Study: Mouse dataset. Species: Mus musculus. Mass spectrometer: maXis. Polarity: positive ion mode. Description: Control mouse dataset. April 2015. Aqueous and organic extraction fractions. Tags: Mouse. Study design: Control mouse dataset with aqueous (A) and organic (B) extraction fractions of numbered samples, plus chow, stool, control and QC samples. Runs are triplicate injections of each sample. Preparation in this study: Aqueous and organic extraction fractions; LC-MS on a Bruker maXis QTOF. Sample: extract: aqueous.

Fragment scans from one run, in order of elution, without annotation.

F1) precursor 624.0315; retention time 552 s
mz,intensity
622.0282,100
540.0047,14
477.9865,5
558.0156,4
475.9922,4
455.9908,3
624.0349,3
393.9735,3
541.0101,2
413.9757,2

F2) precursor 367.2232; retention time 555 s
mz,intensity
367.2193,100
175.1358,63
136.1100,57
157.0975,54
190.1567,52
129.0677,51
146.0963,51
143.0854,50
288.1954,49
216.1801,47
214.1648,46
160.1127,44
123.1098,36
335.9976,35
167.0921,34
275.1452,34
340.2354,34
124.0865,33
174.1251,33
95.0110,33
105.0724,33
98.0985,32

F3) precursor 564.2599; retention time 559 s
mz,intensity
477.2249,100
459.2187,67
495.2381,45
192.9566,33
534.2560,31
459.7162,28
468.7235,24
229.9716,23
228.9800,16
460.2133,16
461.2112,16
478.2365,15
496.2433,15
184.0734,14
174.9409,14
386.0737,13
511.2788,13
210.9693,13
335.0856,13
477.7106,11
478.6681,11
479.7485,11

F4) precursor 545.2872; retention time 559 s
mz,intensity
341.3019,100
461.2627,71
184.0731,46
495.2426,36
459.2134,35
477.2260,32
207.9963,27
487.2762,26
146.9813,24
485.2586,22
136.9282,22
443.2535,21
192.9558,18
488.2747,17
342.3097,15
535.2549,15
343.3034,13
290.9398,12
462.2798,12
210.9703,12
308.9511,11
478.2355,11

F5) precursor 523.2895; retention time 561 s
mz,intensity
341.3041,100
184.0729,83
354.2988,13
155.0093,13
173.0201,10
342.3078,9
185.0751,7
477.2261,6
98.9835,6
459.2176,5
124.9985,5
267.2661,4
421.2693,4
106.0496,3
104.1064,3
136.9294,3
478.2343,3
285.2775,2
95.0851,2
308.2940,2
111.1157,2
506.3548,2

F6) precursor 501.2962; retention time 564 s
mz,intensity
461.2617,100
341.3033,42
477.2293,19
443.2503,11
290.9381,10
459.2214,10
195.0028,9
308.9407,9
210.9655,9
364.9737,8
252.9157,7
403.1998,6
136.9286,6
228.9811,5
478.2303,5
270.9199,5
495.2385,5
381.2963,5
323.2157,5
462.2619,5
120.9654,5
346.9559,5

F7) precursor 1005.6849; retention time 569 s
mz,intensity
524.3695,100
525.3690,33
184.0737,16
104.1074,12
482.3229,12
341.3044,9
526.3764,6
506.3575,5
483.3316,5
526.2766,4
546.3472,4
897.5048,4
326.1194,4
342.3063,3
186.0752,3
464.3107,3
507.3629,3
508.3487,3
933.0392,3
459.5469,3
512.1880,3
124.9994,3

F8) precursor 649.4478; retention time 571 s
mz,intensity
649.4448,100
184.0720,37
104.1082,18
184.1086,11
318.9957,9
341.3092,9
467.2371,9
167.0178,8
110.0736,7
337.2026,7
229.9745,7
422.7118,7
323.0286,7
341.1133,7
427.1923,7
472.3390,7
195.9872,7
364.3217,7
171.1350,7
343.0974,7
352.7267,7
364.2609,7

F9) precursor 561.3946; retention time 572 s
mz,intensity
561.3922,100
184.0748,9
104.1051,8
477.2229,7
534.2488,6
417.3312,6
459.2245,5
418.2922,5
484.7216,5
318.1608,5
503.8130,5
337.2025,4
110.9754,4
253.0408,4
335.0934,4
336.1923,4
445.2539,4
279.1412,4
398.1798,4
359.4453,4
460.2314,4
332.9801,4

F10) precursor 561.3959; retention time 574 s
mz,intensity
561.3984,100
184.0690,11
350.1264,8
417.3242,8
495.2374,8
477.2299,8
459.2159,8
314.1163,7
339.1168,7
525.6663,7
432.7844,7
296.0934,7
117.0699,7
481.0569,7
129.9879,6
425.2202,6
306.0280,6
390.0410,6
433.7827,6
554.6985,6
164.0221,6
285.1924,6

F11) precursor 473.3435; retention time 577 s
mz,intensity
473.3424,100
184.0725,10
303.6826,7
317.1690,7
225.1189,7
355.2319,6
291.1656,6
134.9978,6
159.0168,6
240.1054,6
287.1653,6
455.2610,5
140.0341,5
352.8727,5
370.2606,5
153.1268,5
470.3831,5
121.1029,5
307.1851,5
184.1006,5
199.9215,5
214.9914,5

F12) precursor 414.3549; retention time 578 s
mz,intensity
337.2076,100
414.3587,76
319.1893,43
355.2849,34
338.2002,32
136.9287,31
144.1007,29
124.9981,28
163.0180,24
295.1966,23
276.8484,22
321.2070,22
320.2029,22
339.2143,20
106.9866,20
114.9819,18
147.1162,17
184.0750,17
161.0964,17
180.9547,17
388.2899,17
175.0785,17
